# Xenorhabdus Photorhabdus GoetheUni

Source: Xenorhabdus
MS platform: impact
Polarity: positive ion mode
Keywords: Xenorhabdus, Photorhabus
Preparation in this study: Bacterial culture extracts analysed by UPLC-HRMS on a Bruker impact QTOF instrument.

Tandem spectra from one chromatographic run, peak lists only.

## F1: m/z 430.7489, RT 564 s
120.0794	75
169.1334	21
183.1117	8
190.1222	100
191.1249	12
197.1285	16
199.1435	11
217.1541	25
218.1180	47
231.1122	8
301.1544	95
302.1581	17
302.1855	8
319.1658	11
330.1815	7
331.6810	11
401.2538	8
420.2289	13

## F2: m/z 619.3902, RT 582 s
102.0664	26
103.0736	54
109.0746	37
124.0783	32
129.0904	27
133.0852	100
153.1004	36
177.1105	38
191.1272	37
267.1716	60
285.1772	48
356.2533	30
384.2496	92
385.2517	31
459.7422	24
460.2356	23
497.3321	56
512.8247	30

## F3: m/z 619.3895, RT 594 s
133.0847	17
143.1060	15
143.1148	14
177.1132	16
267.1688	100
268.1718	20
285.1813	48
318.2423	20
356.2523	29
384.2497	95
385.2511	24
477.3112	15
497.3333	54
498.3385	18
512.8216	29
513.3242	18
610.3552	15
619.3883	28

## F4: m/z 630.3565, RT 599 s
109.0747	29
123.0901	23
129.0892	34
131.0851	43
133.0844	90
154.0862	60
177.1140	37
191.1285	23
204.1421	21
213.1242	33
299.1919	28
307.1665	23
374.2491	25
388.2377	22
608.3763	21
626.3582	20
627.3538	29
630.3607	100

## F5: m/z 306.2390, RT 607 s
95.0849	4
97.0622	4
105.0662	4
127.9756	4
129.0992	5
135.1155	5
147.9897	4
157.0684	6
158.0053	4
161.9119	4
172.0647	4
187.0142	4
193.9892	4
212.2379	20
213.2354	6
214.2464	6
304.2978	35
306.2399	100

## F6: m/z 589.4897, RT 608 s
131.0875	5
154.0844	11
177.1087	4
226.1811	3
227.1759	7
294.2412	16
306.2402	100
307.2460	11
316.2244	6
318.2409	88
319.2428	14
320.2564	5
322.2396	4
322.2690	10
340.2549	4
450.3125	3
577.4097	5

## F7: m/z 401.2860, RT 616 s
95.0835	4
296.2946	100
297.2980	24
401.2867	45

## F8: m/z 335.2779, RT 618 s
95.0829	100
107.0604	29
109.1006	34
120.0046	47
123.0949	42
142.9354	37
145.9867	35
150.0901	28
175.0824	28
210.0440	31
224.2371	32
241.1257	33
268.0940	32
272.2366	47
273.2424	38
312.1726	34
312.6713	31
332.2220	57

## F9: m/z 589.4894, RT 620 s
306.2398	100
307.2437	15

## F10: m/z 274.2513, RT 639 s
95.0831	8
97.0997	4
98.1066	5
105.0689	11
117.0697	15
121.0263	11
125.9813	5
131.0819	6
144.0810	11
145.0839	5
149.0223	100
151.1600	4
171.1199	5
199.8703	5
201.0464	4
224.0870	4
228.2324	10
274.2526	85

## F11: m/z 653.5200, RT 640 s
318.2412	3
320.2559	22
356.2557	100
357.2576	19

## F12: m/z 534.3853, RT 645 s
107.9659	4
126.0562	4
133.0828	8
154.0866	6
207.1114	5
232.1291	5
240.1402	4
298.2689	4
320.2539	11
321.2618	9
392.2708	4
433.4135	4
444.1625	5
488.2895	4
490.3615	6
520.6251	4
532.3720	5
534.3865	100

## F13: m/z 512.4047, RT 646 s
129.0994	37
212.1163	44
213.0707	100
238.2534	71
239.1360	37
256.2636	62
258.2632	35
320.2584	31
321.2619	56
369.3496	27
390.2932	26
425.3783	28
443.3920	35
465.3443	29
495.1053	26
508.3686	94
509.3702	56
510.3287	85

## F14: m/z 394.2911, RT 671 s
95.0481	2
102.0681	2
107.9656	3
114.0933	2
122.0598	2
129.1022	2
130.0635	2
149.0227	7
154.0821	3
157.0854	2
179.0779	2
198.1173	3
210.2229	3
281.2081	13
335.2799	2
337.2810	3
343.2808	4
394.2921	100

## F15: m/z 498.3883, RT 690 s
154.0843	28
158.9630	62
185.0788	23
186.1133	46
195.1119	23
211.1459	23
212.2446	22
226.9513	30
239.1391	100
242.2470	100
355.3310	89
356.3394	21
413.3213	59
414.3207	31
420.3257	21
470.3419	25
471.3218	24
491.7213	21

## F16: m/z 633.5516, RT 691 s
107.9667	29
119.0854	21
142.9673	19
174.0695	23
218.1880	19
226.9505	73
252.1681	26
292.8622	20
297.2440	29
321.2567	18
322.2714	86
334.2693	100
335.2762	32
370.2132	52
548.4062	58
562.3828	38
588.4535	21
629.4677	22

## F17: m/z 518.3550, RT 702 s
129.0718	5
175.0823	7
194.0796	10
194.1141	5
212.2353	23
226.9512	4
259.1402	26
276.1463	5
278.2828	7
291.1681	33
292.1690	7
296.2948	23
297.2941	5
348.2878	9
377.2756	5
402.2755	7
515.3881	8
518.3562	100

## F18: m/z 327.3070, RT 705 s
95.0833	7
97.0998	5
109.0995	7
266.2836	84
267.2874	16
284.2941	5
308.2944	100
309.2980	24
310.3003	3
327.3084	12

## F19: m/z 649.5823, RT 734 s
140.0663	3
158.9638	7
175.0347	4
226.9515	18
243.9427	12
270.8655	3
287.1520	3
288.9212	4
306.8951	4
308.8867	5
336.2865	100
337.2881	18
347.1726	4
351.2392	5
363.2620	7
478.3661	4
647.4646	5
647.5623	5

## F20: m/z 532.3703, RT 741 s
154.0859	2
175.0846	6
176.0683	10
194.0790	19
195.0816	2
259.1408	22
260.1429	3
276.1433	4
291.1678	29
292.1695	4
385.2469	2
391.2927	6
392.2951	2
416.2870	13
417.2917	4
435.2832	4
500.3458	2
532.3715	100

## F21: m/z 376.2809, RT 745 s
103.0517	7
106.9498	6
107.9650	6
113.0565	7
141.1103	7
147.1055	7
147.1181	7
175.0359	7
178.9868	8
195.1213	7
232.0745	12
233.0261	7
240.2638	7
250.0862	14
283.2595	7
306.3180	10
351.3391	8
376.2802	100

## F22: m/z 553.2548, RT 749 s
119.0840	47
120.0882	20
121.0902	2
129.0530	2
133.0633	6
134.0669	2
135.0775	2
263.1271	7
264.1301	4
398.2006	2
419.1817	4
532.2793	3
553.2559	100

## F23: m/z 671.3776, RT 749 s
98.0692	5
112.0853	27
119.0839	23
141.1122	100
142.1146	8
263.1277	4
397.2024	3
531.2734	16
532.2781	4

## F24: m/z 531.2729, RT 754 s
95.0842	21
119.0838	44
122.0570	21
126.0533	9
133.0639	13
154.0856	100
175.0881	13
194.0801	10
204.0563	9
212.1464	9
231.1060	11
258.1523	11
259.1403	14
263.1358	13
269.1859	17
270.2818	10
276.1476	9
345.2822	11

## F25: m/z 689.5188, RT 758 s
226.9512	11
239.2357	9
313.2732	11
331.2835	5
353.2659	72
354.2690	100
355.2714	64
356.2749	8
358.2463	4
359.2445	51
359.7454	19
360.2423	25
360.7432	9
479.2539	6
524.3849	12
524.8830	7
525.3831	9
525.8826	5

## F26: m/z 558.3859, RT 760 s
141.1132	2
175.0842	5
176.0683	8
194.0782	10
252.2668	2
259.1406	10
260.1448	3
276.1435	2
291.1677	18
292.1727	3
305.1836	3
336.3253	3
417.3090	2
442.3028	6
443.3054	3
461.2993	2
555.4148	2
558.3866	100

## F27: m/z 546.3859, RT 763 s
175.0839	7
176.0674	10
177.0717	1
194.0787	15
195.0811	2
259.1411	20
260.1444	2
273.1558	2
276.1443	4
291.1675	27
292.1710	5
305.1836	3
399.2614	2
405.3082	6
430.3023	12
431.3061	3
449.2992	2
546.3871	100

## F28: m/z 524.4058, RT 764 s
122.0587	14
154.0852	100
155.0884	8
165.0670	3
269.1859	11
377.2787	5

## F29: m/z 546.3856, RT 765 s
119.0833	1
175.0840	5
176.0675	8
194.0784	11
195.0815	2
259.1413	19
260.1448	4
276.1442	5
291.1674	27
292.1702	3
399.2633	3
405.3098	5
406.3071	2
430.3031	13
431.3070	4
449.2981	2
514.3602	1
546.3871	100

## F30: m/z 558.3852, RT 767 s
141.1124	3
154.0850	3
158.9630	2
175.0834	8
176.0677	10
194.0788	19
259.1407	24
260.1450	4
276.1449	5
291.1672	38
292.1693	4
390.3016	3
411.2596	3
417.3062	5
442.3036	14
443.3058	4
461.2991	4
558.3863	100

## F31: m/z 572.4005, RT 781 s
158.9628	3
162.0515	3
175.0835	4
176.0683	3
194.0785	12
226.9523	3
252.2708	3
259.1420	14
260.1465	2
276.1427	2
291.1664	25
292.1721	3
304.1564	2
350.3393	2
431.3238	4
456.3187	7
569.3854	4
572.4025	100

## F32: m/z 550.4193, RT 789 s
122.0589	13
154.0854	100
155.0882	10
165.0656	5
269.1858	13

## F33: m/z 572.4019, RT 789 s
175.0848	6
176.0680	9
194.0784	14
195.0816	1
259.1414	20
260.1437	3
273.1561	2
276.1446	4
291.1675	30
292.1716	5
305.1825	2
425.2783	1
431.3248	4
432.3289	1
456.3199	10
457.3218	3
475.3116	2
572.4031	100

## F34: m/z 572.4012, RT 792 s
119.0838	3
140.0671	23
141.1100	5
176.0682	8
194.0778	14
259.1416	19
260.1451	3
273.1554	4
291.1668	33
371.2267	6
431.3275	5
437.1867	4
456.3148	5
457.3300	3
475.3111	5
569.3862	14
570.3868	11
572.4025	100

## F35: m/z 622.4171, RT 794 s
129.0900	4
133.0859	5
175.0849	5
176.0677	5
194.0780	8
226.9535	5
266.9974	6
273.1564	11
274.1614	4
283.2627	27
284.2639	5
305.1817	35
341.3055	5
355.0656	4
492.3172	6
619.3024	10
620.3167	4
622.4185	100

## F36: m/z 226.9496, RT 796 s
96.9371	100
97.9430	62
103.0526	27
109.9670	43
113.9386	44
114.9457	73
116.9706	31
120.8821	23
121.0635	21
125.0685	27
126.9670	31
131.0832	26
137.9622	66
141.9349	42
142.9371	31
143.9536	33
155.9756	29
203.0849	27

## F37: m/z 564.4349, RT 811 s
122.0580	11
139.0845	4
154.0851	100
155.0890	5
158.9644	7
165.0650	5
226.9508	16
254.1470	6
269.1858	14
387.2762	7
417.3101	3

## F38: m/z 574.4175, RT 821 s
133.0836	1
161.0436	1
175.0845	5
176.0679	8
194.0784	15
259.1419	12
260.1453	1
273.1578	7
276.1446	2
291.1672	15
292.1695	2
305.1829	10
419.3228	2
433.3386	1
444.3192	3
458.3355	6
477.3323	2
574.4184	100

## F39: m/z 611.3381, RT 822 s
97.0986	9
107.0840	11
119.0837	100
120.0878	10
133.0843	10
134.0583	8
153.0870	8
154.0854	20
183.1740	32
252.8729	8
329.2335	32
381.2952	8
463.3062	8
471.1761	8
544.2081	14
595.4819	7
609.3438	13
609.4377	7

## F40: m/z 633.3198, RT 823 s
107.9648	4
109.0983	3
111.0433	7
119.0836	49
120.0877	23
133.0630	5
158.9632	14
177.1102	5
226.9508	64
227.9530	3
245.0987	4
291.1678	5
362.9279	10
463.2399	4
612.3422	7
631.3943	3
631.4769	5
633.3211	100

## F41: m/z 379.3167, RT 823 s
97.0975	100
98.0687	40
107.9643	98
109.0989	94
123.1160	46
127.1457	52
132.9864	31
133.0845	42
147.0021	33
158.9628	55
174.9396	55
175.0349	68
184.8903	53
267.2687	84
341.3054	54
342.3079	31
377.4608	39
379.3164	94

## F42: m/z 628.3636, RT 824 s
119.0845	100
133.0644	22
133.0852	22
146.0933	10
158.9638	11
188.1046	12
216.1592	12
216.9248	13
226.9486	42
265.9621	15
267.0472	9
267.1103	11
341.3105	10
355.0697	13
381.2980	11
544.2129	9
625.3063	44
626.3027	10

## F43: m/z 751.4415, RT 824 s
112.0867	44
119.0840	41
123.9380	18
141.1124	100
158.9647	41
175.0339	27
191.0286	16
226.9514	96
265.9632	15
320.8616	16
362.9249	24
381.2989	17
391.3196	28
393.3371	17
437.1882	15
709.3803	84
710.3830	56
711.3829	49

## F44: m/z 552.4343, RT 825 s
107.9662	32
129.0535	60
129.9860	100
133.0854	28
154.0875	39
158.9642	25
199.1795	30
216.9192	68
226.9519	56
239.2364	39
265.9656	36
297.2823	38
329.2416	60
371.2258	29
418.3266	26
533.4581	35
549.4692	24
550.6298	100

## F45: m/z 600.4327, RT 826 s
175.0836	7
176.0688	6
194.0789	14
195.0807	2
226.9520	3
259.1415	4
273.1569	16
274.1619	2
290.1606	3
291.1657	6
305.1827	23
306.1855	3
319.1976	2
445.3395	5
470.3348	7
471.3367	4
489.3296	2
600.4340	100

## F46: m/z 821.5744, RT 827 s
98.0691	5
112.0853	35
119.0838	54
120.0878	5
141.1121	100
142.1143	7
146.0956	5
226.9505	4
679.4530	5
681.4720	20
682.4744	6
722.4993	17
723.5012	8

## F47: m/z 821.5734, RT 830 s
98.0697	5
111.0423	3
112.0853	36
119.0841	57
120.0872	6
133.0636	4
141.1121	100
142.1151	7
679.4567	5
681.4709	15
682.4759	7
722.4968	13
723.5015	7

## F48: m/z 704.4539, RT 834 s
111.0423	1
119.0841	37
120.0874	18
121.0909	3
129.0527	3
135.0792	2
158.9641	2
226.9517	10
362.9258	3
414.3289	1
430.9132	1
683.4791	3
704.4567	100

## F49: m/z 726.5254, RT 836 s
111.0424	4
119.0839	100
120.0875	12
129.0527	10
135.0794	8
226.9520	4
413.3261	5
681.4741	11
682.4752	4
722.4299	5
726.5311	4

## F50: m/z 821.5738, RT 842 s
98.0693	5
112.0853	32
119.0840	53
120.0872	5
133.0633	4
141.1123	100
142.1150	7
146.0949	3
679.4561	4
681.4709	14
682.4752	6
722.4974	16
723.5020	7

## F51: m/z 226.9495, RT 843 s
96.9358	100
97.9425	42
112.9319	20
113.9364	32
114.9471	36
118.9662	28
121.0629	21
121.9800	41
126.9680	58
130.9517	27
137.9619	57
138.9634	33
141.9342	22
156.9843	27
159.9473	33
160.9436	25
170.9394	20
207.0968	23

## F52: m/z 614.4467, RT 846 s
119.0837	4
133.0839	4
176.0677	9
194.0779	14
273.1579	23
274.1595	3
290.1593	4
305.1828	25
306.1852	4
311.2943	8
329.2433	8
330.2420	3
459.3549	3
484.3505	10
503.3460	4
597.4963	3
598.5017	3
614.4485	100

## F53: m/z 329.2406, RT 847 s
95.0840	39
97.0641	20
99.0904	17
100.0745	21
102.0898	17
105.0357	32
109.0998	21
123.1139	19
129.9852	26
137.1308	16
141.1145	21
161.0974	20
184.1181	16
215.1946	19
285.2789	36
326.3791	48
327.2508	15
329.2414	100

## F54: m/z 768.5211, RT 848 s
259.1418	4
291.1684	17
329.2404	12
359.2639	4
363.2634	3
385.2455	8
386.2443	3
455.2245	16
456.2206	4
500.3417	4
537.3406	15
556.3345	5
653.4249	45
654.4244	19
655.4275	4
670.4528	5
703.4609	4
768.5237	100

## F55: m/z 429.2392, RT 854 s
95.0830	5
107.9631	6
121.0998	4
135.1142	3
158.9636	100
182.8924	4
226.9501	70
227.9545	4
246.7256	3
311.2952	13

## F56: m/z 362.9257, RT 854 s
105.0307	4
105.0422	3
111.1017	3
139.1458	4
140.0793	4
151.0957	3
157.0852	3
158.9644	100
184.8877	13
226.9501	33
255.0819	4
361.1469	11
361.3239	4

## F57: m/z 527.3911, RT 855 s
112.0849	8
129.9869	16
133.0842	13
134.0862	6
141.1124	100
142.1154	6
158.9632	13
184.8889	22
226.9505	17
252.8758	21
320.8643	14
321.8636	8
327.2022	13
506.4947	7
523.5996	9
524.5043	11
525.5042	9
527.3912	47

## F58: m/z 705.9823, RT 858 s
133.0849	24
155.0989	4
158.9635	20
166.0903	3
177.1140	6
205.1063	3
226.9507	100
265.9628	4
294.9384	6
362.9251	29
430.9143	19
703.4551	14
704.4602	7

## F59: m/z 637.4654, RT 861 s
117.0901	7
124.0805	5
133.0843	32
144.0758	8
158.9640	14
166.0898	7
177.1116	21
188.1045	6
221.1366	11
226.9507	100
294.9392	7
362.9272	27
430.9119	21
498.8987	5
628.9525	11
629.4547	8
631.4304	6
637.4655	19

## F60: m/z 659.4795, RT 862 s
99.0784	43
117.0888	34
133.0851	63
157.1216	50
175.1347	27
177.1125	49
215.1637	26
221.1404	27
226.9499	77
252.8768	29
317.8998	34
320.8620	52
456.8386	57
457.8376	27
459.2825	26
523.4713	38
591.4915	100
592.4943	31

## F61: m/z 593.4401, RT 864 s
133.0849	100
144.0749	36
155.0976	18
166.0892	30
177.1123	64
188.1027	40
199.1248	23
210.1164	15
221.1384	37
226.9519	31
243.1528	17
385.3677	16
584.9309	73
585.4315	27
587.4072	25
587.9111	19
591.4985	31
593.4402	95

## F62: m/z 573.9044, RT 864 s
133.0843	100
144.0750	28
166.0894	52
177.1113	78
188.1027	29
199.1260	16
221.1374	39
226.9508	43
232.1293	21
243.1510	19
439.2505	21
562.9169	31
563.4125	43
565.3954	50
565.8929	21
571.4260	22
571.9265	29
573.9065	78

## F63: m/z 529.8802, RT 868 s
117.0888	15
133.0844	100
144.0755	36
158.9642	15
166.0900	27
177.1119	69
188.1031	22
199.1230	16
221.1383	29
226.9516	44
384.2356	17
395.2267	26
518.8891	32
519.3877	23
521.3642	50
521.8680	45
526.5107	21
529.8803	39

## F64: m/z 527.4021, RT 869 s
133.0842	26
144.0756	6
155.0984	6
177.1124	13
188.1021	6
221.1363	5
226.9517	6
327.2011	8
392.7477	5
395.2249	7
446.4702	5
464.4810	9
506.4918	14
507.4991	6
518.8908	10
521.3662	9
524.5028	100
525.5057	36

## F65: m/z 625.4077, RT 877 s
119.0844	100
120.0883	9
129.9847	4
133.0856	5
158.9656	5
216.9212	6
226.9512	18
355.0670	4
383.1347	3
384.1387	3
439.2023	6
495.2647	26
496.2677	7
551.3262	17
552.3307	8
607.3930	15
608.3980	8
621.3492	4

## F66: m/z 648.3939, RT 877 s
106.9496	5
111.0427	5
119.0838	40
120.0877	28
129.0547	6
129.9861	5
158.9641	14
164.9202	13
180.9895	4
226.9512	39
242.9274	7
243.9427	8
265.9623	7
362.9271	5
379.9157	4
627.4188	6
628.4217	4
648.3946	100

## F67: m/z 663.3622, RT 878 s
129.9850	16
133.0826	17
158.9657	25
205.1065	24
216.9196	17
226.9508	100
252.8772	23
311.2940	51
320.8646	38
388.8485	18
439.2039	23
495.2651	20
519.4402	21
551.3307	21
591.4968	99
592.4980	53
607.3891	26
663.3597	55

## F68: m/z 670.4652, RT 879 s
119.0836	60
129.9857	28
133.0862	11
158.9645	36
226.9514	100
243.9418	10
259.9191	4
265.9620	42
283.2621	23
284.2711	6
311.2947	26
362.9269	9
401.9345	7
430.9165	7
629.3693	15
630.3843	5
666.6366	6
668.6221	12

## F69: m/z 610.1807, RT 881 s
129.9863	11
147.0642	20
149.0438	18
158.9644	12
221.0840	41
226.9514	20
239.0944	22
265.9614	16
266.9986	26
281.0517	36
283.2617	11
285.0094	11
299.0620	17
355.0693	100
356.0700	33
357.0696	20
400.9843	12
415.0355	12

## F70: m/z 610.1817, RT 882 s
147.0646	19
149.0432	14
221.0843	35
222.0837	6
226.9521	9
239.0947	14
266.9998	17
281.0514	25
282.0506	7
283.2629	7
285.0102	11
299.0612	14
355.0694	100
356.0696	27
357.0684	19
400.9840	12
415.0353	8
610.1847	10

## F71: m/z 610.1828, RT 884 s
147.0642	23
149.0437	12
221.0837	33
226.9507	11
239.0939	17
265.9625	8
266.9982	20
281.0514	26
282.0510	9
285.0089	10
299.0622	17
355.0696	100
356.0699	38
357.0674	19
358.0706	6
400.9852	14
415.0374	14
610.1840	10

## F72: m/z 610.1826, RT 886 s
147.0636	13
149.0439	14
221.0836	27
222.0868	7
226.9513	7
239.0941	14
265.9623	6
266.9985	16
281.0498	23
282.0519	5
285.0102	8
299.0611	16
355.0693	100
356.0706	27
357.0671	18
400.9859	12
415.0367	9
610.1842	8
